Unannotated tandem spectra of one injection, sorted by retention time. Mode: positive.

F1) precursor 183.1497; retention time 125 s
166.0184,11%
162.9097,15%
150.9844,14%
120.9777,16%
119.9806,11%
119.9458,11%
118.9394,24%
116.9732,16%
115.0527,14%
113.9664,30%
110.0592,11%
98.9734,14%
98.0068,11%
97.9688,100%

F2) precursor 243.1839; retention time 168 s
184.1692,8%
183.8591,6%
154.0796,7%
128.1083,8%
124.1195,9%
123.1181,34%
103.0968,9%
102.0922,100%
101.0240,7%
98.9736,7%
85.0802,6%
84.0830,12%
81.0696,12%
79.0571,6%

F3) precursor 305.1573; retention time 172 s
305.1564,100%
302.1295,20%
285.0571,11%
250.0954,13%
245.8603,12%
231.0636,12%
221.8775,11%
218.8617,14%
206.9851,11%
187.0043,12%
161.0388,11%
159.9308,12%
137.9663,11%
129.8837,11%

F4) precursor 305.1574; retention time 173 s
305.1570,100%
245.8949,14%
204.9997,9%
190.8845,8%
185.0471,8%
172.0841,8%
162.1027,11%
158.0686,8%
157.1030,9%
137.0155,8%
111.0773,8%
107.0915,9%
95.0852,10%
84.9612,11%

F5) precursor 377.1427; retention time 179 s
377.1408,100%
331.2203,12%
321.1435,20%
320.1405,20%
319.1368,99%
293.3557,11%
285.1101,11%
261.1307,18%
246.8960,12%
230.0222,11%
152.9645,11%
145.0213,12%
115.0080,10%
97.9970,13%

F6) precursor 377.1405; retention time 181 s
377.1417,100%
320.1433,10%
319.1373,58%
313.1053,14%
295.1965,10%
291.8802,8%
261.1335,8%
197.0298,9%
140.9947,13%
136.0793,9%
126.0945,11%
112.0788,11%
101.0609,9%
91.0563,12%

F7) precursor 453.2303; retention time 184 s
453.2318,100%
436.2218,13%
436.0393,8%
435.2189,65%
409.1744,9%
371.7030,7%
321.1239,8%
277.0966,5%
255.0009,6%
254.0997,6%
233.0779,8%
207.0528,10%
195.0375,6%
172.0995,7%

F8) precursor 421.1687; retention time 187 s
421.1692,100%
391.2046,3%
375.2241,4%
375.1664,4%
364.1638,8%
363.1628,52%
331.2671,4%
331.2138,5%
305.1544,7%
231.0859,3%
202.1074,3%
189.0388,3%
149.0253,4%
87.0438,5%

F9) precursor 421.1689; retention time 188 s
421.1702,100%
375.1588,4%
364.1708,8%
363.1643,62%
349.1725,4%
337.1860,5%
334.3639,4%
331.2149,7%
305.1583,5%
212.1475,5%
204.0671,4%
172.1004,5%
130.0868,4%
70.9019,4%

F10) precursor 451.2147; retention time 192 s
451.2144,100%
394.2132,6%
393.2108,26%
347.1705,2%
275.1060,1%
266.1280,2%
259.1441,1%
217.1065,2%
177.0235,1%
175.0560,1%
172.0966,3%
120.0822,2%
116.1341,1%
84.9592,1%

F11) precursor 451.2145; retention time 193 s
451.2140,100%
434.1813,3%
395.2072,3%
394.2088,5%
393.2091,26%
373.0912,2%
351.2213,2%
323.2223,2%
304.0495,2%
277.8004,2%
246.0250,2%
186.1161,2%
172.0975,3%
86.0675,2%

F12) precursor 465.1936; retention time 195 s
465.1934,100%
409.1953,3%
408.1899,7%
407.2668,2%
407.1881,44%
349.2532,2%
349.1837,5%
319.1468,3%
313.1983,2%
301.1280,3%
296.0338,2%
254.0903,3%
172.0956,5%
84.0818,2%

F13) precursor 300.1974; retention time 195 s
216.1239,40%
211.0596,23%
203.1104,34%
202.1069,88%
194.1409,19%
193.1380,26%
181.0099,26%
159.0660,87%
145.0493,59%
123.1171,27%
102.0921,100%
101.0215,26%
95.0848,22%
81.0726,22%

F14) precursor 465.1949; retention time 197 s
465.1944,100%
407.1855,47%
393.9709,8%
365.6572,8%
355.2190,8%
342.2349,8%
266.9100,8%
254.0977,18%
235.1330,8%
211.1482,12%
183.1129,9%
172.0984,9%
159.9104,9%
110.0737,9%

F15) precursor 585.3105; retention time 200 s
585.3098,100%
582.3238,4%
573.8073,4%
569.2988,5%
568.3013,9%
567.3706,4%
567.2998,33%
541.2511,12%
539.3478,4%
484.9575,4%
255.9987,4%
211.1456,4%
156.0803,4%
101.0608,4%

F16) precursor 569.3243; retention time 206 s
569.3245,100%
288.0244,1%
287.0217,5%
286.0271,2%
285.0254,19%
158.0100,1%
157.0186,2%
156.0145,20%
108.0483,2%

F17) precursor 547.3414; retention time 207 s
377.0105,12%
358.9964,16%
322.9749,14%
259.1417,12%
235.1228,13%
177.1178,14%
158.0100,12%
156.0129,27%
147.0659,14%
134.0899,18%
133.0884,100%
103.0418,33%
90.0682,22%
89.0629,47%

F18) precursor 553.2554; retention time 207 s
553.2552,100%
496.2491,10%
495.3256,5%
495.2508,28%
358.9893,10%
269.1254,15%
268.1194,43%
194.0792,7%
186.1155,56%
173.1025,7%
172.1008,34%
156.0123,10%
101.0607,9%
87.0447,11%

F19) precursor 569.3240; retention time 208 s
569.3243,62%
287.0234,19%
286.0288,9%
285.0250,71%
158.0108,3%
157.0174,8%
156.0146,100%
108.0464,14%
92.0520,6%

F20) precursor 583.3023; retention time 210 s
583.3026,100%
567.3150,4%
526.2969,7%
525.2983,12%
524.8476,6%
422.2019,3%
341.9971,3%
332.0604,3%
331.2242,3%
295.7204,3%
289.0787,3%
228.1659,3%
207.1280,4%
172.1018,3%

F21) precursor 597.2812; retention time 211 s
597.2813,100%
553.7093,4%
547.2499,4%
541.2677,6%
540.2795,5%
539.2773,17%
513.8890,4%
481.2718,5%
447.7407,4%
422.2669,4%
387.1749,6%
360.9903,3%
156.0128,6%
103.0421,4%

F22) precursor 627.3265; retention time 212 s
627.3280,100%
620.6588,2%
611.3397,2%
584.4765,1%
571.3375,2%
570.3227,4%
569.3179,6%
345.1539,1%
233.9333,1%
172.0994,4%
164.1199,2%
156.0820,1%
156.0109,2%
101.0659,2%

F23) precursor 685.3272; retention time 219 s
685.3284,100%
625.6223,8%
614.0026,8%
557.1484,8%
527.8441,10%
521.3154,10%
508.7789,8%
491.4825,8%
486.8618,8%
462.4388,8%
313.2112,8%
290.2130,8%
210.8793,9%
197.1289,14%

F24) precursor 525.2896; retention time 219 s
525.2912,100%
523.2650,9%
500.8960,7%
413.9720,7%
404.8701,7%
345.1999,7%
329.1734,7%
325.9500,7%
225.0819,10%
223.9709,7%
201.1339,8%
170.1060,7%
127.0881,7%
86.0589,7%

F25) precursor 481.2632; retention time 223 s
481.2651,100%
426.2395,10%
362.9722,7%
328.2968,8%
280.3419,7%
261.1520,7%
253.0501,7%
224.0566,8%
176.1339,7%
173.1289,11%
156.0087,7%
149.9462,7%
136.9365,7%
135.0912,7%

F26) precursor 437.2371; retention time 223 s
437.2364,100%
393.7079,12%
377.2046,12%
373.1772,16%
355.0254,11%
277.9739,11%
225.0216,14%
210.0626,14%
194.0864,11%
172.0952,27%
166.1236,11%
144.1445,12%
130.0879,11%
86.1084,13%

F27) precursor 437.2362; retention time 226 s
437.2360,100%
376.2926,10%
363.1943,10%
320.0569,10%
305.8651,9%
295.1865,10%
257.9422,10%
251.1240,12%
242.0627,10%
211.1433,9%
202.0991,9%
130.0851,15%
110.0713,23%
84.0819,10%

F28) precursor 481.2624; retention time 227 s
481.2634,100%
430.9364,10%
427.7567,9%
395.9304,9%
385.4324,8%
374.8329,9%
351.4118,8%
309.0999,14%
254.1826,9%
245.9910,9%
245.0684,10%
196.8594,9%
172.0980,13%
150.0553,9%

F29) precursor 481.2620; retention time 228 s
481.2632,100%
441.3153,11%
405.0762,11%
380.2017,11%
374.2370,12%
362.2068,11%
353.9019,11%
328.1484,11%
278.9784,12%
192.9467,16%
158.0801,11%
102.0926,11%
101.1088,13%
97.0763,12%

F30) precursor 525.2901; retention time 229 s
525.2886,100%
523.3151,8%
413.8083,7%
397.9267,8%
365.7603,7%
317.0559,8%
315.6700,7%
305.9734,7%
289.1088,7%
273.0440,8%
263.0782,7%
249.0905,10%
129.1017,11%
121.0369,8%

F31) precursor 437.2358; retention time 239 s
437.2347,100%
376.8135,8%
315.1541,8%
310.6814,8%
272.8301,11%
244.1362,8%
239.0844,8%
189.0428,13%
187.0013,8%
172.0949,21%
170.1542,10%
158.0831,10%
110.0688,12%
97.9739,9%

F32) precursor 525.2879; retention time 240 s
525.2904,100%
448.6980,8%
402.6664,8%
393.6904,8%
380.6623,8%
363.1903,12%
323.0008,11%
301.0793,8%
249.1370,9%
241.1943,8%
217.1209,8%
144.0747,8%
131.0959,8%
112.0406,8%

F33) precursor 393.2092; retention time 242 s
393.2104,100%
375.2370,11%
334.2144,12%
319.1047,14%
308.2058,11%
307.0658,13%
303.1873,17%
216.1322,12%
197.1244,12%
172.0967,11%
157.0154,15%
149.0230,14%
130.0829,19%
95.0849,12%

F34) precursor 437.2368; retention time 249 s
437.2341,100%
398.0377,11%
386.3386,11%
367.1453,10%
365.9655,11%
309.9185,11%
241.0714,11%
240.9158,12%
227.0623,14%
172.0969,15%
158.0875,11%
139.0916,11%
110.0709,18%
97.9715,13%

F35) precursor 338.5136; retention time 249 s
329.1214,20%
302.6964,22%
296.1646,24%
271.0765,31%
253.0588,23%
244.1693,50%
227.1390,19%
193.1373,25%
153.0752,21%
147.1160,19%
129.0995,35%
120.0800,36%
110.0719,100%
84.0796,29%

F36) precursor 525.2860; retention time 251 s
525.2889,100%
481.1508,11%
481.0261,10%
388.4278,12%
375.7998,13%
374.0217,10%
369.0293,11%
301.0973,11%
241.0714,11%
228.1029,10%
171.1162,11%
129.1041,12%
102.0926,10%
91.0581,13%

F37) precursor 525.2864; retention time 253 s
525.2899,100%
459.2917,8%
344.1614,8%
322.8695,9%
297.0616,12%
273.8692,8%
268.1329,7%
212.0886,8%
187.0751,8%
158.0860,7%
145.1053,8%
128.1497,7%
93.0492,8%
86.0935,10%

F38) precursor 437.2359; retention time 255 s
437.2356,100%
393.9436,10%
386.7919,10%
379.9652,10%
313.2061,10%
266.1249,10%
240.0847,10%
229.0976,9%
195.0675,10%
175.1061,9%
172.0956,22%
169.1240,9%
169.0594,11%
145.0477,9%

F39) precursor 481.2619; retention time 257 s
481.2613,100%
438.4124,9%
389.2621,7%
359.2389,7%
286.0442,8%
264.0727,10%
254.0965,8%
225.0781,8%
219.1320,8%
199.1069,8%
177.1081,8%
114.1037,8%
87.1015,8%
87.0446,13%

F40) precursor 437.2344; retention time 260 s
437.2350,100%
324.0701,12%
282.1711,12%
277.0689,12%
226.1105,12%
206.1363,14%
187.0666,12%
170.0713,12%
169.1351,16%
166.0846,16%
130.0905,14%
126.0787,13%
116.0698,12%
110.0741,17%

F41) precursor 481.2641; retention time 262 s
481.2630,100%
401.7186,12%
400.0073,10%
381.0977,10%
378.0769,13%
367.4121,10%
324.1601,11%
305.0353,12%
268.1136,11%
266.1705,10%
245.1284,11%
203.0716,11%
172.0968,13%
129.0988,15%

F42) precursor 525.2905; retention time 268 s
525.2905,100%
451.0914,9%
420.3810,9%
409.4086,11%
398.4862,9%
343.8259,9%
336.0672,9%
334.1205,9%
242.0199,9%
226.1677,9%
205.0992,9%
201.0344,9%
197.1191,9%
183.1337,14%

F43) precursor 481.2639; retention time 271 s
481.2622,100%
451.0775,8%
405.7251,9%
377.4205,9%
366.9097,8%
349.7228,9%
342.0409,9%
331.2131,9%
323.7884,8%
309.0010,9%
271.1001,13%
240.8341,8%
184.7930,8%
125.1077,9%

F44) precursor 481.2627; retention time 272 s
481.2649,100%
417.2156,10%
408.9457,9%
369.4492,9%
292.0871,11%
290.9230,9%
278.0095,10%
254.0965,9%
247.1271,9%
221.0401,9%
211.9388,9%
173.1337,9%
172.0959,14%
134.0784,11%

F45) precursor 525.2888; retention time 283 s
525.2874,100%
468.2939,7%
441.0849,7%
417.3296,7%
370.8108,7%
353.9579,7%
352.0607,7%
280.1249,10%
254.1004,8%
214.9155,7%
195.0203,7%
160.9630,7%
147.1138,7%
84.0784,7%

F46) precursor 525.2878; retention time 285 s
525.2878,100%
445.2446,8%
416.2016,9%
358.1891,10%
345.6565,12%
338.8204,9%
337.0335,9%
331.0355,8%
297.1095,8%
268.8331,9%
244.9541,8%
172.0951,14%
110.0722,14%
84.0784,16%

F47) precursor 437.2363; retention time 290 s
437.2383,100%
388.9611,10%
370.2028,9%
364.4463,10%
347.9257,9%
279.0699,10%
257.8055,9%
233.0866,10%
186.0976,9%
159.0071,9%
158.0835,9%
152.0882,12%
133.9245,9%
106.0366,10%

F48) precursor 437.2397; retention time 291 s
437.2362,100%
340.1944,8%
336.8626,9%
334.1682,8%
329.8581,9%
288.9674,8%
282.1053,8%
265.0824,8%
258.9178,9%
254.1020,10%
166.0596,8%
161.0189,9%
122.0628,8%
105.0728,8%

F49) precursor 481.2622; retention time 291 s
481.2639,100%
393.7791,10%
384.8756,10%
377.9377,11%
373.2501,10%
322.3809,11%
309.1498,11%
215.8116,10%
213.0986,11%
174.9014,12%
172.0242,10%
123.0156,10%
110.0699,13%
84.0440,11%

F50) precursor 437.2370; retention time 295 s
437.2352,100%
353.0992,8%
332.2248,13%
323.0451,8%
281.1146,8%
263.0636,10%
257.0819,8%
236.0491,8%
196.0604,8%
183.0503,8%
172.0941,8%
115.0893,9%
112.0033,8%
110.0845,8%

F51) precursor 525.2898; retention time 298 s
525.2898,100%
523.2189,8%
407.8181,8%
373.0197,7%
348.4084,8%
339.6667,9%
306.0052,8%
305.1262,10%
266.1385,8%
227.9443,7%
150.9848,7%
135.0450,8%
110.0700,10%
84.9594,9%

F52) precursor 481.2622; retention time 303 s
481.2632,100%
428.0455,9%
391.0694,8%
361.9879,8%
339.1172,9%
319.2333,8%
292.9070,8%
272.1156,9%
254.1008,9%
249.0563,11%
223.1171,8%
215.0587,9%
173.1261,9%
172.0968,24%

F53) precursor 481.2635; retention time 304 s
481.2622,100%
403.8932,7%
378.6920,10%
351.1740,9%
346.9550,7%
327.2024,7%
295.2009,8%
275.1109,7%
254.1033,11%
235.0756,8%
212.0955,7%
172.0987,34%
156.0358,7%
147.0803,10%

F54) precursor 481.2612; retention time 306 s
481.2642,100%
407.6968,9%
348.9458,10%
313.0654,10%
307.1044,9%
254.0941,16%
242.0322,11%
240.0920,9%
211.1439,14%
210.0161,10%
183.1481,9%
172.0967,16%
102.9319,10%
84.9611,12%

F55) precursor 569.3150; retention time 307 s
569.3161,100%
482.2737,9%
436.5130,10%
389.0274,10%
369.2279,10%
344.0837,10%
342.6804,9%
254.0022,9%
244.1707,10%
228.0548,10%
218.0772,9%
172.0995,10%
159.0735,9%
105.0359,10%

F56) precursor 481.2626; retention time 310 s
481.2646,100%
413.0240,7%
380.2132,7%
348.1516,7%
324.2136,8%
276.0213,8%
275.1072,7%
254.0988,9%
219.1293,8%
219.0881,8%
186.1083,8%
172.0983,8%
145.0453,7%
87.0450,9%

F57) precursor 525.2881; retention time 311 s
525.2878,100%
459.1338,9%
459.0315,9%
390.0631,9%
380.8879,9%
364.1045,9%
359.9291,10%
314.1672,8%
297.2087,10%
261.1096,8%
225.0346,9%
215.0612,8%
189.1251,9%
129.0987,13%

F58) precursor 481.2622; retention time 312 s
481.2618,100%
479.5018,9%
443.7361,8%
342.0223,9%
341.9819,9%
323.0911,9%
284.1452,8%
212.1013,8%
187.0072,9%
172.0956,7%
167.0882,8%
166.9828,9%
160.0038,8%
111.0396,9%

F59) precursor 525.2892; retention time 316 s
525.2880,100%
406.4587,10%
389.0285,11%
385.0553,11%
361.2211,10%
357.0585,11%
346.9742,11%
331.2194,10%
318.0592,10%
248.8967,10%
209.0872,10%
188.9288,10%
172.0969,16%
120.0803,10%

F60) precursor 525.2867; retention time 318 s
525.2892,100%
522.8991,10%
480.4431,11%
420.9769,10%
359.1836,9%
331.9590,10%
330.9966,10%
322.8664,10%
268.0031,12%
257.1233,10%
210.1173,10%
177.1087,10%
172.0954,20%
158.0812,10%

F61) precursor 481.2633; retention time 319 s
481.2617,100%
428.8192,8%
426.8908,8%
387.1328,9%
341.1150,10%
335.8490,9%
304.9560,9%
301.1530,10%
251.0366,10%
240.0390,10%
192.0838,8%
185.2122,8%
172.0958,9%
116.9757,9%

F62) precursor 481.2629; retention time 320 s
481.2640,100%
313.1081,11%
312.9358,11%
263.0440,11%
251.1374,11%
225.0782,11%
222.1088,11%
210.9364,10%
197.0784,11%
185.1661,11%
172.0947,13%
162.9161,11%
157.0905,12%
130.8348,11%

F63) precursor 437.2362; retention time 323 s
437.2374,100%
401.2054,7%
370.8383,7%
341.4236,7%
341.2444,7%
325.1419,7%
279.1160,7%
258.1953,7%
227.9322,8%
170.1833,7%
144.0657,6%
120.0833,7%
93.0666,7%
62.9817,8%

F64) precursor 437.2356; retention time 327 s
437.2367,100%
395.1566,9%
371.7921,12%
356.0710,9%
313.0202,10%
285.1598,9%
201.1418,10%
199.8527,10%
188.9232,9%
181.1364,9%
172.0956,9%
153.0681,9%
122.0254,9%
87.0480,10%

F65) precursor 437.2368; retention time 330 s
437.2371,100%
366.2977,8%
356.6908,8%
347.1966,9%
331.2165,12%
304.1967,8%
301.1638,9%
233.1054,8%
205.0058,8%
161.0519,9%
158.0815,11%
113.9663,10%
98.9877,8%
91.0584,9%

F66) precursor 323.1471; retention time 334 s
323.1459,100%
253.0875,15%
241.0756,15%
217.1359,14%
215.0281,18%
212.9501,17%
160.9252,15%
155.0143,16%
153.0457,16%
153.0235,14%
117.0722,15%
92.0605,17%
84.9605,29%
57.9408,15%

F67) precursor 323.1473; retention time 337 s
323.1466,100%
284.0951,7%
278.0201,7%
257.1901,8%
251.1243,12%
231.9774,7%
228.0612,7%
225.0901,6%
213.0810,6%
183.0812,7%
160.9759,8%
129.1193,6%
103.0571,9%
84.9594,7%

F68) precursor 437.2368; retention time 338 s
437.2382,100%
382.7764,8%
358.1670,8%
341.1445,8%
315.1162,8%
311.0201,9%
300.3221,11%
262.1775,9%
240.0798,12%
212.0910,9%
158.0812,8%
130.0855,8%
99.0449,8%
87.0428,8%

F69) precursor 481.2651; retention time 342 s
481.2633,100%
458.2627,7%
451.1671,6%
431.0414,7%
402.1304,7%
401.2499,7%
387.1848,6%
351.9762,6%
336.7755,7%
250.1088,6%
240.1349,8%
173.1291,10%
172.0961,10%
87.0463,17%

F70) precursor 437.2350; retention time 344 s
437.2365,100%
397.2585,10%
378.2292,12%
360.8137,12%
360.0703,12%
319.2094,11%
259.1071,10%
234.9088,10%
198.0783,12%
191.1048,12%
178.0203,12%
173.1040,13%
172.0964,11%
135.0406,10%

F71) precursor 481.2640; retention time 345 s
481.2661,100%
441.5128,8%
317.8825,8%
303.8816,8%
286.0963,9%
278.0374,8%
268.1086,12%
267.0251,10%
190.0236,8%
172.1005,14%
159.0628,9%
144.1066,9%
112.0940,11%
101.0573,11%

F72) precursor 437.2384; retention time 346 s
437.2379,100%
299.1457,6%
294.1063,7%
277.8217,7%
270.3124,6%
225.1527,6%
205.0599,7%
158.0827,10%
149.1004,6%
145.0219,11%
130.0869,6%
121.1029,6%
120.0791,6%
110.0718,6%

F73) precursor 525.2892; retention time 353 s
525.2880,100%
476.2353,9%
382.7615,9%
319.0572,22%
301.1512,11%
301.0532,9%
299.1595,9%
286.1397,13%
283.0850,12%
270.1425,9%
251.1231,9%
229.0744,19%
217.0723,9%
110.9750,14%

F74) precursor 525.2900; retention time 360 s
525.2910,100%
505.1306,6%
481.0452,8%
458.0458,6%
340.9719,7%
319.9483,6%
316.9296,7%
301.0880,7%
295.2017,6%
250.1214,6%
245.1126,7%
239.0672,6%
203.0581,7%
195.1099,6%

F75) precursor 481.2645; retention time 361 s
481.2633,100%
438.1940,8%
345.2105,8%
334.1978,12%
303.0523,8%
273.1764,8%
254.1035,22%
246.1261,8%
202.0566,8%
173.1082,8%
172.0998,13%
159.1028,10%
158.0840,9%
101.0612,9%

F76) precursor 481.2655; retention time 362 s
481.2643,100%
470.2123,7%
384.8296,9%
333.6569,7%
293.0712,7%
254.0982,20%
251.1129,6%
249.1173,10%
240.9120,7%
238.1021,8%
186.1140,11%
172.0979,32%
142.9588,6%
138.0720,9%

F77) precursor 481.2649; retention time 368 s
481.2654,100%
384.9824,9%
372.1847,8%
360.9427,8%
326.0866,8%
322.1822,8%
264.0197,8%
254.1042,8%
211.0758,8%
186.1338,7%
183.0685,8%
181.0605,8%
172.0981,17%
46.9235,7%

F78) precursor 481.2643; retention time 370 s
481.2654,100%
464.9301,8%
380.2231,6%
318.1664,7%
275.1219,6%
274.1403,7%
261.1495,6%
256.0097,6%
255.1072,6%
254.1031,9%
239.0922,6%
210.1641,7%
172.0982,15%
167.0401,6%

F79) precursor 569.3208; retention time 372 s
569.3187,100%
437.1895,22%
371.1844,10%
357.2061,18%
287.0625,11%
273.0226,11%
269.0302,10%
226.9468,12%
207.9913,11%
172.1057,12%
170.1295,11%
154.0762,12%
120.0838,10%
110.0724,11%

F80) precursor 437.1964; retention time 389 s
437.1965,100%
343.2785,24%
343.1127,26%
307.2279,25%
307.1595,26%
295.1611,24%
249.1168,26%
241.1096,27%
233.1695,24%
173.1346,28%
172.0959,34%
146.9965,22%
97.0612,29%
90.9770,22%

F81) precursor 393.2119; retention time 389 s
393.2134,100%
354.1991,16%
349.1742,14%
328.1716,26%
327.1246,15%
314.0561,16%
291.1824,17%
270.8851,16%
241.0716,15%
227.0245,15%
171.0017,17%
167.1120,18%
157.0138,16%
123.1218,18%

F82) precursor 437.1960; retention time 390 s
437.1944,100%
379.2003,30%
353.8886,25%
347.2526,26%
283.0817,27%
265.1349,26%
255.0722,31%
226.1776,27%
212.0876,43%
172.0990,40%
163.0765,28%
158.0805,25%
130.0837,29%
78.8919,27%

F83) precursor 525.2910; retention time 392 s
525.2907,100%
355.1691,8%
276.0858,7%
258.9380,8%
254.8662,7%
241.1222,8%
237.1416,7%
234.0751,7%
232.9998,7%
225.0821,8%
220.0704,7%
172.0972,14%
150.9879,7%
136.9440,7%

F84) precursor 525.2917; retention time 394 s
525.2921,100%
523.2876,6%
519.6565,6%
383.8057,6%
339.0640,6%
329.2017,9%
327.0352,6%
295.1206,7%
263.1260,7%
254.1032,6%
254.0800,6%
253.1272,6%
171.1163,6%
144.1881,6%

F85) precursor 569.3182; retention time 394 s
569.3221,100%
469.1148,12%
395.2138,12%
387.1582,13%
368.1693,12%
327.1552,12%
313.1750,13%
292.2455,14%
262.8294,12%
226.0705,11%
213.1314,12%
147.0811,14%
130.9605,12%
120.0839,13%

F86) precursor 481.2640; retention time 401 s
481.2642,100%
440.0110,7%
254.0975,14%
251.2581,7%
249.0479,6%
246.8537,7%
215.0537,6%
186.1186,7%
172.1213,6%
172.0993,18%
167.1146,6%
146.0341,6%
101.0634,12%
98.0645,7%

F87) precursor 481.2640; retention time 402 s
481.2654,100%
393.0119,9%
371.2154,8%
368.1960,9%
340.1814,9%
328.8820,10%
313.1414,9%
274.8916,9%
269.2092,8%
246.0427,9%
177.0910,8%
172.0987,20%
158.9529,9%
141.0145,9%

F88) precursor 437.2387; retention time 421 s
437.2379,100%
377.2647,7%
375.2096,7%
334.1702,8%
221.1160,7%
200.1069,7%
196.1228,7%
191.1027,7%
172.1270,8%
158.0812,8%
130.0853,12%
120.0841,7%
99.9576,7%
87.0467,7%

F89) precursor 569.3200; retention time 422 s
569.3193,100%
511.9644,9%
453.9008,10%
413.8480,9%
381.2072,10%
347.2278,9%
347.1945,16%
343.2269,12%
341.2141,14%
313.2122,10%
160.0049,10%
114.0559,10%
97.1026,10%
87.0448,13%

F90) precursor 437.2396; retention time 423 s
437.2394,100%
389.2465,9%
383.3120,7%
383.0941,7%
341.2828,8%
325.1478,7%
320.2095,8%
308.1635,7%
301.1033,7%
196.0255,8%
175.0314,7%
172.0984,10%
131.0745,8%
99.0555,7%

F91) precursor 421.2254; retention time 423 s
421.2224,100%
419.1821,10%
313.2088,8%
309.2147,7%
279.0372,6%
275.0800,7%
267.1237,11%
258.1460,6%
173.1116,6%
130.0874,8%
118.0712,10%
106.0804,8%
87.0467,8%
50.9698,6%

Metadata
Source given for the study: environmental samples
Instrument: maXis
Study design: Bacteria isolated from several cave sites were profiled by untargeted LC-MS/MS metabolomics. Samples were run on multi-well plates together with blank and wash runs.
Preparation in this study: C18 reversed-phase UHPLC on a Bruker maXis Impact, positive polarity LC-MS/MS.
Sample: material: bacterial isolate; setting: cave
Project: Cave Bacteria Metabolic Profiling
Tags: Cave Bacteria
